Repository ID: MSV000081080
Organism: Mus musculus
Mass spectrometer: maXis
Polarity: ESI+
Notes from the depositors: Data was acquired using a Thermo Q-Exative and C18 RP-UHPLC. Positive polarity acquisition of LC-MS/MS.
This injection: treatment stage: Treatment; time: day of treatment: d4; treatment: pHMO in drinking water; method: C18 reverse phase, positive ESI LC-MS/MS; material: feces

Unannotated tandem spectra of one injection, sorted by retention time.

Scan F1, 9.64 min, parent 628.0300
115.063 ... 45 | 117.077 ... 70 | 157.105 ... 56 | 175.112 ... 56 | 313.162 ... 76 | 333.155 ... 48 | 351.190 ... 51 | 372.197 ... 45 | 380.208 ... 48 | 389.206 ... 96 | 391.181 ... 46 | 409.224 ... 46 | 410.206 ... 54 | 424.212 ... 46 | 447.241 ... 100 | 449.222 ... 45 | 497.267 ... 51 | 505.282 ... 96 | 525.288 ... 48 | 563.310 ... 70 | 624.679 ... 89 | 624.997 ... 48

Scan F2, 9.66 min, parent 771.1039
87.037 ... 1 | 117.080 ... 1 | 144.065 ... 1 | 217.104 ... 2 | 375.193 ... 1 | 410.218 ... 1 | 425.228 ... 1 | 439.728 ... 1 | 447.243 ... 1 | 454.241 ... 2 | 483.252 ... 1 | 527.776 ... 1 | 541.291 ... 2 | 547.786 ... 1 | 707.395 ... 2 | 709.399 ... 2 | 716.412 ... 1 | 722.076 ... 2 | 722.407 ... 2 | 722.746 ... 2 | 769.415 ... 2 | 771.105 ... 100

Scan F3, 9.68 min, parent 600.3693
87.039 ... 2 | 108.079 ... 2 | 175.124 ... 2 | 255.144 ... 2 | 347.180 ... 2 | 361.201 ... 2 | 389.231 ... 3 | 405.219 ... 2 | 419.240 ... 2 | 424.247 ... 2 | 431.248 ... 2 | 447.264 ... 4 | 448.270 ... 2 | 453.269 ... 2 | 467.274 ... 2 | 477.276 ... 2 | 487.293 ... 2 | 505.311 ... 2 | 563.341 ... 3 | 593.359 ... 3 | 597.354 ... 2 | 600.368 ... 100

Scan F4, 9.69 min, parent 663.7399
108.080 ... 2 | 115.070 ... 1 | 117.085 ... 3 | 133.076 ... 1 | 157.114 ... 1 | 175.122 ... 1 | 233.162 ... 1 | 347.187 ... 1 | 371.218 ... 1 | 381.212 ... 1 | 389.229 ... 2 | 402.230 ... 1 | 410.222 ... 1 | 419.229 ... 2 | 445.245 ... 1 | 475.273 ... 2 | 491.296 ... 1 | 535.318 ... 1 | 563.340 ... 1 | 653.372 ... 1 | 661.410 ... 1 | 663.739 ... 100

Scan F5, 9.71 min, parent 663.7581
87.042 ... 1 | 117.087 ... 2 | 157.116 ... 1 | 175.129 ... 1 | 186.116 ... 1 | 233.172 ... 1 | 319.164 ... 1 | 361.212 ... 1 | 389.237 ... 2 | 395.248 ... 1 | 405.229 ... 1 | 432.259 ... 1 | 447.281 ... 1 | 463.274 ... 1 | 477.290 ... 1 | 491.299 ... 1 | 505.324 ... 1 | 563.360 ... 1 | 595.353 ... 1 | 615.382 ... 1 | 621.396 ... 1 | 663.757 ... 100

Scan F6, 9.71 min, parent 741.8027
144.074 ... 1 | 157.118 ... 1 | 177.107 ... 2 | 347.197 ... 1 | 375.217 ... 1 | 405.234 ... 1 | 417.247 ... 1 | 419.250 ... 2 | 421.226 ... 1 | 439.261 ... 1 | 454.767 ... 1 | 463.273 ... 1 | 477.289 ... 1 | 483.291 ... 1 | 551.318 ... 1 | 668.407 ... 1 | 692.777 ... 2 | 693.104 ... 3 | 693.441 ... 2 | 695.422 ... 1 | 739.452 ... 1 | 741.804 ... 100

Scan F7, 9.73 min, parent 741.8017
108.084 ... 1 | 133.080 ... 2 | 177.106 ... 2 | 349.171 ... 1 | 425.260 ... 1 | 446.269 ... 1 | 447.279 ... 1 | 447.761 ... 1 | 454.262 ... 1 | 463.274 ... 1 | 476.286 ... 1 | 477.292 ... 1 | 519.320 ... 1 | 535.330 ... 1 | 584.358 ... 1 | 687.762 ... 1 | 692.777 ... 1 | 693.435 ... 1 | 723.464 ... 1 | 739.112 ... 1 | 739.441 ... 2 | 741.803 ... 100

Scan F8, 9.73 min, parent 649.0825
99.075 ... 3 | 108.082 ... 2 | 117.089 ... 2 | 133.081 ... 2 | 157.114 ... 2 | 175.125 ... 3 | 347.187 ... 2 | 361.207 ... 3 | 389.235 ... 2 | 419.253 ... 2 | 446.272 ... 2 | 447.279 ... 4 | 449.273 ... 2 | 453.277 ... 3 | 477.284 ... 2 | 493.281 ... 2 | 497.299 ... 2 | 505.320 ... 4 | 521.311 ... 2 | 535.323 ... 2 | 646.392 ... 2 | 649.080 ... 100

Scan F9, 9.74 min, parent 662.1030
115.071 ... 34 | 117.088 ... 54 | 175.129 ... 45 | 186.119 ... 26 | 313.191 ... 42 | 389.240 ... 30 | 409.755 ... 30 | 432.256 ... 25 | 433.260 ... 26 | 447.277 ... 100 | 449.261 ... 27 | 461.276 ... 26 | 468.275 ... 28 | 490.296 ... 37 | 491.306 ... 26 | 493.283 ... 37 | 505.318 ... 32 | 563.356 ... 31 | 577.359 ... 29 | 622.406 ... 30 | 658.749 ... 26 | 659.080 ... 29

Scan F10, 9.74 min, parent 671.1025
117.086 ... 86 | 133.082 ... 100 | 144.073 ... 46 | 186.117 ... 46 | 197.109 ... 47 | 305.148 ... 71 | 338.191 ... 59 | 363.186 ... 76 | 380.234 ... 61 | 389.241 ... 48 | 421.229 ... 73 | 425.255 ... 72 | 447.277 ... 78 | 454.269 ... 86 | 483.288 ... 58 | 505.315 ... 73 | 563.356 ... 64 | 595.348 ... 48 | 648.741 ... 74 | 649.079 ... 47 | 649.411 ... 50 | 653.382 ... 58

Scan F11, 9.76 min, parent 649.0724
99.075 ... 1 | 108.079 ... 1 | 115.069 ... 1 | 117.084 ... 1 | 186.113 ... 1 | 197.107 ... 1 | 331.198 ... 1 | 333.168 ... 1 | 388.224 ... 1 | 389.233 ... 2 | 391.214 ... 1 | 409.250 ... 1 | 410.234 ... 1 | 424.252 ... 1 | 447.271 ... 2 | 463.266 ... 1 | 468.778 ... 1 | 505.313 ... 1 | 563.353 ... 1 | 565.338 ... 1 | 621.394 ... 1 | 649.071 ... 100

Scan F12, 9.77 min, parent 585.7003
117.084 ... 2 | 118.088 ... 2 | 175.125 ... 2 | 373.719 ... 2 | 375.219 ... 4 | 380.233 ... 3 | 389.227 ... 2 | 431.754 ... 2 | 448.270 ... 3 | 460.276 ... 2 | 487.305 ... 2 | 489.292 ... 2 | 491.295 ... 5 | 505.312 ... 5 | 506.323 ... 2 | 549.330 ... 2 | 561.326 ... 2 | 583.377 ... 2 | 584.103 ... 2 | 585.700 ... 100

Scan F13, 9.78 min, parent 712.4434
99.076 ... 1 | 115.071 ... 2 | 117.087 ... 2 | 157.116 ... 1 | 175.126 ... 1 | 347.190 ... 1 | 361.206 ... 1 | 377.205 ... 1 | 395.229 ... 1 | 424.248 ... 1 | 432.251 ... 1 | 439.255 ... 1 | 446.264 ... 1 | 449.254 ... 2 | 463.267 ... 1 | 504.307 ... 1 | 663.425 ... 2 | 663.746 ... 2 | 664.080 ... 3 | 664.409 ... 1 | 709.439 ... 2 | 712.443 ... 100

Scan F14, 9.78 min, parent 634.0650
108.080 ... 2 | 115.071 ... 2 | 117.085 ... 2 | 175.125 ... 1 | 331.194 ... 2 | 373.216 ... 1 | 389.232 ... 3 | 391.214 ... 2 | 446.264 ... 2 | 447.271 ... 3 | 448.268 ... 2 | 449.254 ... 2 | 475.280 ... 2 | 505.313 ... 3 | 563.352 ... 2 | 621.392 ... 2 | 631.381 ... 5 | 631.629 ... 3 | 631.882 ... 5 | 632.140 ... 5 | 632.392 ... 1 | 634.063 ... 100

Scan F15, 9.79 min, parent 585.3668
117.088 ... 2 | 166.120 ... 1 | 175.125 ... 2 | 299.170 ... 2 | 380.227 ... 2 | 389.234 ... 2 | 409.255 ... 2 | 431.259 ... 3 | 447.273 ... 3 | 483.185 ... 1 | 491.308 ... 2 | 505.318 ... 2 | 551.094 ... 2 | 553.335 ... 2 | 563.353 ... 3 | 583.323 ... 2 | 583.848 ... 2 | 585.367 ... 100

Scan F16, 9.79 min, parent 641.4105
117.086 ... 89 | 175.126 ... 59 | 275.135 ... 49 | 333.171 ... 70 | 351.209 ... 63 | 352.203 ... 71 | 380.228 ... 51 | 381.222 ... 77 | 381.714 ... 49 | 389.232 ... 65 | 391.212 ... 78 | 409.245 ... 50 | 410.240 ... 78 | 439.255 ... 94 | 439.759 ... 61 | 447.271 ... 100 | 449.255 ... 66 | 467.291 ... 51 | 468.281 ... 87 | 497.296 ... 68 | 505.316 ... 82 | 639.051 ... 49

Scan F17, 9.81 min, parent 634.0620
108.081 ... 1 | 115.070 ... 1 | 117.087 ... 1 | 175.127 ... 1 | 233.165 ... 1 | 255.145 ... 1 | 331.193 ... 2 | 347.187 ... 1 | 351.206 ... 1 | 388.221 ... 2 | 389.234 ... 1 | 405.229 ... 1 | 447.272 ... 2 | 449.247 ... 1 | 505.312 ... 2 | 563.353 ... 1 | 621.392 ... 1 | 631.382 ... 2 | 631.631 ... 2 | 631.877 ... 1 | 632.138 ... 1 | 634.061 ... 100

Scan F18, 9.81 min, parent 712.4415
99.075 ... 1 | 108.078 ... 1 | 117.085 ... 2 | 133.080 ... 1 | 157.116 ... 1 | 347.191 ... 1 | 361.207 ... 1 | 403.235 ... 1 | 439.257 ... 1 | 446.265 ... 1 | 447.267 ... 1 | 454.255 ... 1 | 490.794 ... 1 | 505.311 ... 1 | 549.332 ... 1 | 563.345 ... 1 | 664.073 ... 1 | 668.405 ... 1 | 678.925 ... 1 | 679.422 ... 1 | 710.434 ... 1 | 712.441 ... 100

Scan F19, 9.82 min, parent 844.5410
117.085 ... 2 | 157.112 ... 1 | 177.108 ... 1 | 186.115 ... 1 | 313.183 ... 1 | 389.236 ... 3 | 447.272 ... 3 | 505.307 ... 2 | 563.348 ... 2 | 564.355 ... 1 | 621.388 ... 2 | 679.426 ... 2 | 680.426 ... 1 | 737.465 ... 2 | 790.147 ... 3 | 790.485 ... 4 | 790.821 ... 2 | 791.154 ... 1 | 795.507 ... 1 | 842.207 ... 1 | 842.544 ... 1 | 844.542 ... 100

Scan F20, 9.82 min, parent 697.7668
108.080 ... 2 | 117.087 ... 2 | 133.079 ... 1 | 177.106 ... 1 | 233.168 ... 1 | 255.145 ... 1 | 331.201 ... 1 | 361.201 ... 1 | 366.209 ... 1 | 389.228 ... 2 | 405.228 ... 2 | 417.245 ... 2 | 461.267 ... 2 | 475.281 ... 1 | 477.279 ... 2 | 507.295 ... 1 | 533.318 ... 1 | 649.072 ... 2 | 649.399 ... 1 | 649.740 ... 1 | 695.422 ... 2 | 697.767 ... 100

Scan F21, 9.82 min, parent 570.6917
117.085 ... 2 | 162.991 ... 1 | 206.130 ... 2 | 331.193 ... 2 | 371.221 ... 2 | 380.732 ... 1 | 389.232 ... 4 | 409.256 ... 3 | 429.258 ... 2 | 438.267 ... 1 | 447.273 ... 3 | 467.284 ... 1 | 467.787 ... 1 | 487.306 ... 1 | 496.314 ... 1 | 503.296 ... 3 | 505.311 ... 3 | 560.364 ... 1 | 564.347 ... 1 | 570.690 ... 100

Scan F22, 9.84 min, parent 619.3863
108.080 ... 3 | 117.084 ... 2 | 175.125 ... 2 | 233.164 ... 2 | 313.183 ... 2 | 361.200 ... 2 | 366.215 ... 2 | 389.234 ... 1 | 395.235 ... 1 | 405.226 ... 2 | 419.240 ... 1 | 424.255 ... 2 | 447.272 ... 3 | 453.265 ... 2 | 482.290 ... 2 | 505.313 ... 3 | 521.307 ... 1 | 557.980 ... 2 | 563.359 ... 2 | 564.347 ... 1 | 593.354 ... 1 | 619.384 ... 100

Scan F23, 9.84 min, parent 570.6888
117.088 ... 2 | 175.125 ... 2 | 233.161 ... 2 | 255.141 ... 2 | 331.189 ... 5 | 371.219 ... 2 | 380.223 ... 2 | 389.230 ... 3 | 409.244 ... 2 | 429.305 ... 1 | 438.262 ... 2 | 447.271 ... 3 | 467.791 ... 1 | 503.291 ... 2 | 505.312 ... 2 | 506.315 ... 3 | 524.325 ... 1 | 570.688 ... 100

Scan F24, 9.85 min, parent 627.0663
117.085 ... 75 | 133.078 ... 45 | 175.125 ... 43 | 347.185 ... 57 | 351.202 ... 59 | 359.202 ... 45 | 371.218 ... 45 | 389.232 ... 84 | 405.228 ... 45 | 409.244 ... 74 | 417.242 ... 59 | 417.747 ... 52 | 419.238 ... 43 | 438.267 ... 53 | 446.260 ... 74 | 446.761 ... 50 | 447.265 ... 100 | 475.281 ... 63 | 496.298 ... 57 | 504.301 ... 50 | 505.314 ... 47 | 533.315 ... 50

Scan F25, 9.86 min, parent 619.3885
115.071 ... 1 | 117.086 ... 1 | 186.116 ... 1 | 313.186 ... 2 | 331.199 ... 1 | 361.206 ... 1 | 371.226 ... 1 | 389.234 ... 2 | 393.953 ... 1 | 395.232 ... 1 | 409.248 ... 1 | 419.245 ... 2 | 424.252 ... 2 | 429.264 ... 1 | 447.273 ... 3 | 477.282 ... 1 | 505.311 ... 2 | 535.320 ... 1 | 539.985 ... 3 | 563.351 ... 2 | 616.619 ... 1 | 619.387 ... 100

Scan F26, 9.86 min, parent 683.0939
115.071 ... 1 | 117.086 ... 1 | 186.113 ... 1 | 233.165 ... 1 | 347.188 ... 1 | 359.714 ... 1 | 389.236 ... 1 | 405.228 ... 1 | 410.241 ... 1 | 417.246 ... 1 | 421.219 ... 1 | 432.251 ... 1 | 439.254 ... 1 | 446.260 ... 1 | 460.277 ... 1 | 475.285 ... 1 | 489.292 ... 1 | 526.318 ... 1 | 563.347 ... 1 | 651.397 ... 1 | 680.414 ... 1 | 683.093 ... 100

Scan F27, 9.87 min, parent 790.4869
133.082 ... 3 | 382.209 ... 3 | 404.226 ... 2 | 405.243 ... 2 | 418.240 ... 3 | 419.237 ... 3 | 426.735 ... 2 | 439.755 ... 2 | 454.757 ... 3 | 697.765 ... 4 | 712.445 ... 2 | 736.445 ... 3 | 741.449 ... 2 | 741.801 ... 3 | 743.142 ... 2 | 746.123 ... 7 | 746.464 ... 7 | 746.801 ... 3 | 767.479 ... 3 | 786.467 ... 3 | 788.461 ... 2 | 790.487 ... 100

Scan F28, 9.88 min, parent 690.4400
117.086 ... 62 | 133.081 ... 68 | 173.091 ... 51 | 305.143 ... 91 | 313.186 ... 76 | 338.185 ... 60 | 363.180 ... 83 | 389.235 ... 52 | 409.250 ... 44 | 421.219 ... 54 | 425.245 ... 100 | 429.264 ... 46 | 435.238 ... 45 | 447.272 ... 88 | 454.260 ... 59 | 483.282 ... 66 | 512.301 ... 59 | 541.318 ... 53 | 541.821 ... 47 | 621.390 ... 46 | 634.398 ... 45 | 687.746 ... 45

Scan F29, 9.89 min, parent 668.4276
99.077 ... 2 | 108.081 ... 2 | 115.070 ... 1 | 117.088 ... 3 | 175.126 ... 2 | 233.167 ... 1 | 373.224 ... 1 | 375.226 ... 1 | 389.235 ... 1 | 392.220 ... 1 | 402.738 ... 1 | 405.231 ... 1 | 419.249 ... 2 | 435.249 ... 2 | 447.275 ... 3 | 477.285 ... 1 | 482.791 ... 1 | 487.306 ... 1 | 505.309 ... 1 | 535.333 ... 1 | 540.341 ... 2 | 668.424 ... 100

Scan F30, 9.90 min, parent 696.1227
115.071 ... 33 | 133.082 ... 34 | 173.093 ... 31 | 175.127 ... 56 | 313.191 ... 35 | 367.207 ... 37 | 389.239 ... 52 | 425.246 ... 33 | 447.278 ... 71 | 454.266 ... 32 | 483.292 ... 32 | 505.316 ... 55 | 512.306 ... 54 | 563.354 ... 38 | 595.346 ... 42 | 599.365 ... 39 | 621.396 ... 47 | 679.433 ... 31 | 692.433 ... 100 | 692.766 ... 72 | 693.106 ... 45 | 693.426 ... 33

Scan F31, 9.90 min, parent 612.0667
117.088 ... 55 | 175.124 ... 53 | 255.149 ... 52 | 313.188 ... 58 | 343.190 ... 43 | 361.208 ... 55 | 371.227 ... 48 | 373.221 ... 43 | 380.233 ... 58 | 389.235 ... 59 | 395.236 ... 53 | 409.251 ... 83 | 419.247 ... 79 | 424.259 ... 45 | 438.270 ... 52 | 447.281 ... 97 | 453.280 ... 63 | 467.287 ... 49 | 477.292 ... 66 | 482.301 ... 100 | 505.324 ... 46 | 511.315 ... 46

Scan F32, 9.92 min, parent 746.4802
87.041 ... 1 | 99.074 ... 2 | 115.073 ... 2 | 117.088 ... 1 | 133.083 ... 1 | 177.109 ... 2 | 197.112 ... 1 | 446.274 ... 1 | 468.292 ... 1 | 483.296 ... 1 | 504.318 ... 2 | 512.318 ... 1 | 535.325 ... 1 | 599.882 ... 1 | 692.109 ... 1 | 697.446 ... 1 | 697.785 ... 5 | 698.115 ... 3 | 715.444 ... 2 | 739.460 ... 1 | 743.485 ... 1 | 746.481 ... 100

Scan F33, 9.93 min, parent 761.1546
175.129 ... 2 | 331.188 ... 2 | 389.238 ... 2 | 403.230 ... 1 | 453.277 ... 1 | 454.272 ... 1 | 476.285 ... 1 | 490.301 ... 1 | 505.319 ... 2 | 507.307 ... 1 | 519.321 ... 1 | 549.355 ... 1 | 607.383 ... 2 | 607.880 ... 1 | 683.103 ... 1 | 707.120 ... 1 | 707.773 ... 1 | 712.451 ... 2 | 712.787 ... 2 | 713.120 ... 1 | 741.441 ... 1 | 761.156 ... 100

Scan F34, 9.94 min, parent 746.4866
117.092 ... 2 | 374.221 ... 1 | 377.205 ... 1 | 401.238 ... 1 | 424.766 ... 1 | 431.263 ... 1 | 447.286 ... 1 | 453.270 ... 1 | 453.780 ... 1 | 461.275 ... 1 | 463.284 ... 1 | 476.295 ... 1 | 483.293 ... 1 | 527.328 ... 1 | 541.335 ... 1 | 563.362 ... 1 | 697.445 ... 2 | 697.782 ... 1 | 698.123 ... 1 | 698.448 ... 1 | 725.455 ... 1 | 746.487 ... 100

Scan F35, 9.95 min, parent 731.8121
89.058 ... 2 | 133.085 ... 2 | 175.131 ... 1 | 377.213 ... 1 | 391.231 ... 2 | 403.242 ... 1 | 405.241 ... 1 | 410.254 ... 1 | 417.253 ... 1 | 417.753 ... 1 | 432.261 ... 1 | 439.277 ... 1 | 461.288 ... 1 | 482.303 ... 1 | 521.318 ... 2 | 677.771 ... 1 | 682.775 ... 2 | 683.115 ... 3 | 683.453 ... 2 | 709.459 ... 2 | 725.464 ... 1 | 731.811 ... 100

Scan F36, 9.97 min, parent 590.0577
108.084 ... 1 | 117.088 ... 1 | 175.131 ... 2 | 233.170 ... 2 | 313.194 ... 1 | 332.203 ... 2 | 389.247 ... 3 | 429.279 ... 1 | 438.283 ... 3 | 447.287 ... 3 | 448.289 ... 1 | 467.302 ... 1 | 467.803 ... 1 | 487.305 ... 1 | 505.327 ... 2 | 506.330 ... 2 | 554.858 ... 1 | 563.372 ... 2 | 564.373 ... 1 | 584.392 ... 1 | 587.860 ... 1 | 590.057 ... 100

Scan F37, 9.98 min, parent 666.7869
117.090 ... 41 | 175.133 ... 33 | 177.109 ... 35 | 313.194 ... 39 | 331.204 ... 47 | 351.219 ... 35 | 381.231 ... 34 | 389.245 ... 74 | 391.225 ... 34 | 409.258 ... 45 | 410.250 ... 55 | 438.283 ... 46 | 439.273 ... 43 | 447.287 ... 70 | 448.289 ... 37 | 449.265 ... 51 | 505.330 ... 52 | 623.388 ... 43 | 663.098 ... 42 | 663.430 ... 100 | 663.765 ... 56 | 664.096 ... 48

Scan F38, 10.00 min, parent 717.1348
87.042 ... 1 | 108.083 ... 1 | 117.089 ... 2 | 133.083 ... 3 | 389.244 ... 1 | 395.253 ... 1 | 419.258 ... 1 | 446.271 ... 1 | 447.284 ... 1 | 449.267 ... 1 | 453.289 ... 1 | 461.281 ... 1 | 463.279 ... 1 | 475.297 ... 1 | 505.326 ... 1 | 521.317 ... 1 | 526.329 ... 1 | 535.338 ... 1 | 668.103 ... 1 | 668.441 ... 1 | 668.768 ... 2 | 717.134 ... 100

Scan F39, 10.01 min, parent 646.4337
117.089 ... 100 | 133.084 ... 63 | 330.197 ... 47 | 347.201 ... 51 | 359.213 ... 56 | 371.235 ... 57 | 388.235 ... 50 | 389.241 ... 83 | 405.240 ... 81 | 409.259 ... 67 | 409.757 ... 50 | 417.258 ... 50 | 417.756 ... 50 | 446.276 ... 99 | 447.280 ... 76 | 463.280 ... 73 | 467.297 ... 61 | 467.799 ... 45 | 475.301 ... 79 | 475.797 ... 47 | 504.314 ... 65 | 505.326 ... 52

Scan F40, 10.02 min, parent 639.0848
108.083 ... 2 | 115.072 ... 1 | 117.089 ... 2 | 157.122 ... 1 | 175.130 ... 2 | 233.168 ... 2 | 322.200 ... 1 | 331.201 ... 2 | 337.206 ... 1 | 361.214 ... 2 | 389.243 ... 3 | 405.238 ... 1 | 419.251 ... 2 | 424.266 ... 2 | 438.278 ... 1 | 447.282 ... 3 | 448.279 ... 1 | 477.292 ... 2 | 505.321 ... 2 | 563.364 ... 3 | 621.398 ... 2 | 639.084 ... 100

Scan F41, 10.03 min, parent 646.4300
117.088 ... 50 | 133.083 ... 36 | 175.129 ... 34 | 191.122 ... 30 | 256.157 ... 33 | 330.193 ... 39 | 347.196 ... 32 | 388.234 ... 52 | 389.241 ... 51 | 405.237 ... 52 | 409.259 ... 49 | 417.253 ... 38 | 431.262 ... 34 | 438.278 ... 80 | 446.274 ... 55 | 446.775 ... 33 | 447.284 ... 100 | 463.277 ... 39 | 475.295 ... 74 | 504.320 ... 36 | 505.323 ... 51 | 533.334 ... 29

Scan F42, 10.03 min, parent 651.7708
117.087 ... 51 | 133.083 ... 43 | 331.202 ... 45 | 347.193 ... 54 | 371.236 ... 40 | 389.242 ... 98 | 405.237 ... 62 | 409.258 ... 52 | 417.255 ... 56 | 429.274 ... 47 | 438.277 ... 48 | 446.274 ... 75 | 447.281 ... 83 | 504.313 ... 47 | 505.324 ... 100 | 563.364 ... 59 | 579.357 ... 63 | 621.407 ... 63 | 637.400 ... 47 | 648.751 ... 45 | 649.080 ... 67 | 649.661 ... 40

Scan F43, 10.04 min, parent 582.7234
117.089 ... 54 | 175.130 ... 40 | 186.118 ... 49 | 233.170 ... 28 | 313.192 ... 41 | 331.202 ... 53 | 342.214 ... 43 | 351.219 ... 58 | 371.232 ... 53 | 380.235 ... 95 | 389.241 ... 100 | 409.257 ... 77 | 409.767 ... 47 | 429.274 ... 40 | 438.276 ... 80 | 447.285 ... 82 | 467.295 ... 51 | 467.800 ... 29 | 505.326 ... 51 | 554.360 ... 40 | 561.347 ... 29 | 563.368 ... 35

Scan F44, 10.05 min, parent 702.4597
117.089 ... 1 | 133.082 ... 2 | 137.101 ... 1 | 175.129 ... 1 | 177.110 ... 1 | 233.168 ... 1 | 359.220 ... 1 | 391.227 ... 1 | 405.234 ... 1 | 409.260 ... 1 | 431.269 ... 1 | 432.267 ... 1 | 446.276 ... 1 | 446.778 ... 1 | 447.282 ... 1 | 475.291 ... 1 | 497.306 ... 1 | 505.325 ... 1 | 519.323 ... 1 | 548.343 ... 1 | 679.442 ... 1 | 702.458 ... 100

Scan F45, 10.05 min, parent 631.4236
186.123 ... 54 | 331.206 ... 62 | 361.211 ... 79 | 366.217 ... 68 | 380.240 ... 57 | 389.241 ... 56 | 395.243 ... 99 | 395.748 ... 57 | 409.258 ... 60 | 419.254 ... 80 | 424.264 ... 96 | 431.272 ... 59 | 438.280 ... 60 | 447.284 ... 77 | 453.285 ... 97 | 467.298 ... 69 | 477.298 ... 67 | 482.306 ... 70 | 482.805 ... 54 | 505.328 ... 54 | 511.327 ... 100 | 525.340 ... 57

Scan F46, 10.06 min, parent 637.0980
117.088 ... 59 | 255.156 ... 40 | 313.197 ... 62 | 331.198 ... 41 | 361.215 ... 43 | 389.244 ... 91 | 395.241 ... 69 | 409.262 ... 70 | 419.253 ... 41 | 433.272 ... 57 | 438.285 ... 61 | 447.283 ... 91 | 453.284 ... 58 | 477.293 ... 48 | 505.324 ... 87 | 511.326 ... 43 | 535.336 ... 46 | 563.365 ... 50 | 621.407 ... 75 | 634.899 ... 84 | 635.154 ... 80 | 635.403 ... 100

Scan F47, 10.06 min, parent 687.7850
99.077 ... 1 | 117.088 ... 3 | 133.082 ... 1 | 175.129 ... 2 | 303.168 ... 1 | 381.225 ... 1 | 389.244 ... 1 | 395.241 ... 1 | 419.253 ... 2 | 433.267 ... 1 | 446.279 ... 2 | 447.283 ... 2 | 482.304 ... 2 | 505.325 ... 1 | 540.345 ... 1 | 593.374 ... 1 | 639.091 ... 3 | 639.409 ... 1 | 639.759 ... 1 | 651.422 ... 2 | 668.436 ... 1 | 687.783 ... 100

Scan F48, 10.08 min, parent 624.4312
108.089 ... 3 | 115.077 ... 2 | 117.091 ... 4 | 331.210 ... 1 | 375.238 ... 2 | 389.256 ... 2 | 431.283 ... 1 | 433.281 ... 2 | 438.288 ... 1 | 447.299 ... 2 | 467.312 ... 2 | 477.994 ... 2 | 491.325 ... 3 | 504.322 ... 1 | 505.342 ... 3 | 540.016 ... 2 | 549.372 ... 2 | 558.029 ... 2 | 563.389 ... 2 | 621.427 ... 2 | 622.037 ... 22 | 624.429 ... 100

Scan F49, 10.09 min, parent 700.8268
117.093 ... 58 | 175.135 ... 50 | 345.214 ... 49 | 389.257 ... 52 | 403.255 ... 52 | 409.272 ... 46 | 447.300 ... 63 | 461.293 ... 51 | 461.800 ... 68 | 490.318 ... 48 | 493.302 ... 44 | 505.338 ... 63 | 563.382 ... 71 | 621.421 ... 53 | 653.442 ... 43 | 665.446 ... 71 | 679.471 ... 100 | 697.131 ... 65 | 697.468 ... 83 | 697.800 ... 86 | 698.492 ... 50 | 699.000 ... 48

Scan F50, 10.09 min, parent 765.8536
99.082 ... 2 | 151.083 ... 1 | 177.112 ... 2 | 333.199 ... 2 | 347.209 ... 2 | 388.248 ... 2 | 395.255 ... 2 | 396.248 ... 1 | 421.246 ... 1 | 424.279 ... 2 | 447.274 ... 2 | 468.303 ... 1 | 475.312 ... 1 | 482.319 ... 2 | 519.842 ... 1 | 702.478 ... 2 | 716.815 ... 3 | 717.155 ... 3 | 717.492 ... 4 | 717.823 ... 2 | 718.171 ... 2 | 765.855 ... 100

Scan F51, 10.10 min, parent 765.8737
115.078 ... 1 | 117.095 ... 2 | 391.240 ... 1 | 395.776 ... 1 | 405.262 ... 1 | 420.280 ... 1 | 429.298 ... 1 | 432.789 ... 1 | 453.310 ... 2 | 453.818 ... 1 | 475.331 ... 1 | 477.325 ... 2 | 490.336 ... 1 | 519.854 ... 1 | 540.372 ... 1 | 687.480 ... 1 | 702.824 ... 2 | 716.838 ... 2 | 717.171 ... 3 | 717.509 ... 3 | 717.833 ... 1 | 765.874 ... 100

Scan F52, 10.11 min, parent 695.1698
117.095 ... 81 | 133.091 ... 93 | 175.140 ... 62 | 345.723 ... 54 | 377.227 ... 65 | 389.265 ... 58 | 403.263 ... 72 | 409.279 ... 69 | 432.287 ... 100 | 435.270 ... 58 | 438.303 ... 64 | 447.308 ... 81 | 461.309 ... 94 | 467.328 ... 77 | 490.334 ... 83 | 490.830 ... 64 | 496.345 ... 56 | 505.349 ... 80 | 519.352 ... 96 | 548.374 ... 56 | 673.148 ... 57 | 693.485 ... 58

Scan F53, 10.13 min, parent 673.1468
99.084 ... 1 | 108.089 ... 1 | 115.079 ... 1 | 117.095 ... 2 | 186.130 ... 1 | 233.186 ... 1 | 375.252 ... 1 | 388.258 ... 1 | 389.265 ... 1 | 402.270 ... 1 | 405.263 ... 1 | 446.305 ... 1 | 447.309 ... 2 | 460.311 ... 1 | 475.327 ... 1 | 482.331 ... 1 | 491.334 ... 1 | 504.349 ... 1 | 505.351 ... 1 | 621.439 ... 1 | 671.459 ... 1 | 673.147 ... 100

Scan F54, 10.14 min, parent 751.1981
117.095 ... 1 | 175.140 ... 1 | 345.214 ... 1 | 352.225 ... 2 | 402.273 ... 2 | 405.260 ... 1 | 410.274 ... 1 | 424.293 ... 1 | 477.328 ... 1 | 490.328 ... 1 | 505.347 ... 1 | 526.865 ... 1 | 637.434 ... 1 | 672.801 ... 2 | 702.158 ... 2 | 702.495 ... 3 | 702.829 ... 2 | 703.507 ... 1 | 703.835 ... 1 | 725.498 ... 1 | 748.174 ... 1 | 751.198 ... 100

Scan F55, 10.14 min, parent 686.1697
117.096 ... 62 | 333.200 ... 44 | 380.259 ... 50 | 381.253 ... 47 | 389.268 ... 69 | 391.245 ... 69 | 409.277 ... 53 | 410.271 ... 64 | 447.309 ... 89 | 448.310 ... 55 | 468.315 ... 49 | 496.352 ... 53 | 505.354 ... 50 | 563.400 ... 51 | 565.374 ... 59 | 621.441 ... 59 | 679.485 ... 57 | 681.469 ... 67 | 682.475 ... 59 | 682.813 ... 100 | 683.147 ... 68 | 683.480 ... 46

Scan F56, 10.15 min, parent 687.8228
233.185 ... 1 | 313.213 ... 1 | 380.262 ... 1 | 381.252 ... 1 | 389.265 ... 1 | 391.241 ... 1 | 410.276 ... 1 | 438.300 ... 1 | 447.310 ... 2 | 449.289 ... 1 | 467.323 ... 1 | 468.318 ... 1 | 468.820 ... 1 | 489.334 ... 1 | 497.338 ... 1 | 505.354 ... 1 | 555.379 ... 1 | 563.402 ... 1 | 621.442 ... 1 | 679.486 ... 1 | 681.468 ... 1 | 687.823 ... 100

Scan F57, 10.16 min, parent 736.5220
177.121 ... 1 | 347.217 ... 2 | 381.252 ... 1 | 388.259 ... 1 | 391.240 ... 1 | 395.259 ... 1 | 417.280 ... 1 | 424.287 ... 1 | 439.295 ... 1 | 446.302 ... 1 | 453.310 ... 1 | 497.343 ... 1 | 521.343 ... 1 | 593.412 ... 1 | 658.460 ... 1 | 672.809 ... 1 | 687.487 ... 3 | 687.818 ... 3 | 688.157 ... 3 | 688.488 ... 2 | 697.734 ... 1 | 736.521 ... 100

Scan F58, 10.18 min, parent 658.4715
99.083 ... 1 | 108.089 ... 1 | 115.078 ... 1 | 117.096 ... 1 | 137.111 ... 1 | 157.128 ... 1 | 175.139 ... 2 | 186.130 ... 1 | 331.225 ... 1 | 361.235 ... 2 | 371.258 ... 1 | 389.265 ... 2 | 424.296 ... 1 | 438.306 ... 2 | 447.312 ... 2 | 453.309 ... 1 | 477.319 ... 2 | 482.335 ... 1 | 521.348 ... 1 | 563.401 ... 1 | 651.454 ... 2 | 658.470 ... 100

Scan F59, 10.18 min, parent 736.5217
115.080 ... 1 | 133.093 ... 1 | 175.143 ... 1 | 381.753 ... 1 | 388.263 ... 1 | 391.247 ... 1 | 421.255 ... 1 | 431.289 ... 1 | 439.300 ... 1 | 446.299 ... 1 | 454.308 ... 1 | 460.826 ... 1 | 497.336 ... 1 | 504.343 ... 1 | 507.345 ... 1 | 533.365 ... 1 | 563.390 ... 1 | 687.825 ... 3 | 688.158 ... 2 | 688.822 ... 1 | 695.478 ... 1 | 736.523 ... 100

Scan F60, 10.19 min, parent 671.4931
117.096 ... 58 | 233.183 ... 39 | 331.222 ... 40 | 347.217 ... 36 | 359.232 ... 35 | 389.265 ... 49 | 405.262 ... 43 | 417.282 ... 40 | 424.288 ... 38 | 438.301 ... 40 | 438.808 ... 38 | 446.304 ... 36 | 446.803 ... 40 | 447.309 ... 100 | 463.303 ... 43 | 505.353 ... 58 | 579.390 ... 36 | 621.441 ... 53 | 637.436 ... 53 | 668.468 ... 33

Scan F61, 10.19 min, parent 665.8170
117.096 ... 45 | 347.221 ... 54 | 359.241 ... 56 | 380.260 ... 55 | 388.256 ... 44 | 389.265 ... 63 | 409.282 ... 67 | 417.281 ... 54 | 424.289 ... 50 | 438.304 ... 51 | 446.305 ... 56 | 446.800 ... 63 | 447.308 ... 100 | 467.326 ... 60 | 467.826 ... 55 | 496.344 ... 48 | 504.348 ... 68 | 505.354 ... 50 | 533.367 ... 48 | 563.396 ... 52 | 609.434 ... 46 | 663.794 ... 43

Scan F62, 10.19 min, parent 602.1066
115.081 ... 28 | 117.094 ... 51 | 175.141 ... 34 | 233.183 ... 27 | 313.210 ... 34 | 331.224 ... 34 | 371.258 ... 50 | 380.259 ... 88 | 380.758 ... 29 | 389.266 ... 88 | 409.281 ... 54 | 409.783 ... 36 | 438.303 ... 53 | 438.807 ... 50 | 447.309 ... 100 | 467.325 ... 27 | 496.349 ... 37 | 496.853 ... 28 | 503.334 ... 29 | 505.354 ... 39 | 554.390 ... 29 | 563.394 ... 42

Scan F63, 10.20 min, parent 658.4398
99.080 ... 1 | 117.089 ... 1 | 303.173 ... 1 | 331.205 ... 1 | 366.224 ... 1 | 380.241 ... 1 | 389.248 ... 1 | 395.246 ... 1 | 409.263 ... 1 | 419.259 ... 2 | 424.269 ... 1 | 447.291 ... 2 | 453.288 ... 1 | 460.296 ... 1 | 477.299 ... 1 | 482.311 ... 1 | 505.328 ... 2 | 563.374 ... 2 | 593.386 ... 1 | 621.414 ... 1 | 651.429 ... 1 | 658.440 ... 100
